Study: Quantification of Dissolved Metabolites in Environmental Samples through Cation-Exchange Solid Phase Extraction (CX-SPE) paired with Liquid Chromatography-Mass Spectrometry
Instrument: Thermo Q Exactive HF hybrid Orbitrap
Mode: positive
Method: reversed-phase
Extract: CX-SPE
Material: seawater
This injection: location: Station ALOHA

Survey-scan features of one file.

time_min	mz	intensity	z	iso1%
7.82	194.975	1.2e5	-	-
7.82	244.191	9.3e4	-	-
7.82	148.019	8.4e4	-	-
7.82	98.512	3.4e5	-	-
7.82	245.118	2.4e5	1	20
7.83	217.162	1.3e5	-	-
7.84	217.089	1.8e5	-	-
7.84	261.185	1.3e5	-	-
7.84	243.175	9.1e4	-	-
7.85	141.051	1.2e5	-	-
7.85	313.144	9.0e4	-	-
7.85	171.993	9.2e4	-	-
7.86	189.091	1.7e5	-	-
7.86	232.170	1.2e5	-	-
7.86	268.064	1.1e5	-	-
7.86	241.123	1.1e5	-	-
7.86	465.137	1.1e5	-	-
7.86	225.055	9.7e4	-	-
7.87	236.201	1.0e5	-	-
7.89	412.122	9.1e4	-	-
7.89	395.095	8.7e4	-	-
7.89	265.104	1.5e5	-	-
7.89	258.149	1.4e5	-	-
7.89	124.041	1.2e5	-	-
7.90	151.035	5.8e5	-	-
7.90	179.107	4.1e5	1	11
7.90	199.169	1.4e5	-	-
7.90	195.138	9.7e4	-	-
7.90	181.159	8.7e4	-	-
7.90	255.159	4.9e5	1	17
7.90	211.115	2.0e5	-	-
7.90	116.002	1.9e5	-	-
7.90	272.186	1.8e5	-	-
7.90	300.217	1.1e5	-	-
7.91	260.201	4.1e5	1	18
7.91	270.152	3.0e5	-	-
7.91	242.121	2.6e5	1	14
7.92	194.066	1.6e5	-	-
7.92	222.565	2.7e5	2	29
7.92	300.123	2.2e5	1	22
7.92	237.091	2.0e5	-	-
7.92	299.128	1.3e5	-	-
7.92	179.037	1.0e5	-	-
7.92	364.191	9.1e4	-	-
7.93	237.131	2.1e5	1	15
7.93	172.170	3.5e5	-	-
7.93	247.133	3.4e5	1	12
7.93	241.089	1.4e5	-	-
7.93	201.550	8.6e4	-	-
7.94	186.185	1.8e5	-	-
7.94	287.106	1.7e5	-	-
7.94	315.138	1.2e5	-	-
7.95	188.564	5.5e5	-	-
7.95	266.173	2.5e5	-	-
7.95	282.113	2.3e5	1	21
7.95	289.249	2.3e5	-	-
7.95	446.110	1.2e5	-	-
7.95	182.599	9.8e4	-	-
7.95	152.143	9.3e4	-	-
7.95	211.076	8.7e4	-	-
7.96	198.185	1.6e5	-	-
7.96	323.204	1.5e5	-	-
7.97	189.127	1.6e5	-	-
7.97	331.133	1.3e5	-	-
7.97	384.181	9.1e4	-	-
7.97	261.112	2.0e5	-	-
7.97	319.139	1.9e5	-	-
7.97	364.197	1.3e5	-	-
7.97	341.121	1.3e5	-	-
7.97	281.118	1.1e5	-	-
7.98	130.086	2.2e5	-	-
7.98	221.100	1.2e5	-	-
7.98	225.543	1.7e5	2	25
7.98	196.597	1.3e5	-	-
7.99	231.159	3.4e5	1	14
7.99	176.083	1.4e5	-	-
7.99	351.159	1.4e5	-	-
7.99	213.149	1.3e5	-	-
8.00	255.138	2.9e5	1	19
8.00	306.026	9.5e4	-	-
8.01	257.117	1.2e5	-	-
8.01	190.050	2.1e5	-	-
8.01	261.185	1.5e5	-	-
8.01	249.112	1.5e5	-	-
8.01	192.565	1.2e5	-	-
8.01	225.058	1.2e5	-	-
8.02	245.079	2.9e5	1	14
8.02	421.049	1.5e5	-	-
8.02	268.154	1.3e5	-	-
8.02	439.122	1.5e5	-	-
8.02	223.075	1.4e5	-	-
8.02	241.086	1.1e5	-	-
8.02	222.091	9.5e4	-	-
8.03	241.089	8.5e4	-	-
8.04	179.107	3.1e5	1	12
8.04	449.142	1.7e5	1	34
8.04	306.116	1.4e5	-	-
8.04	278.085	1.1e5	-	-
8.05	484.179	1.7e5	1	34
8.05	261.058	1.3e5	-	-
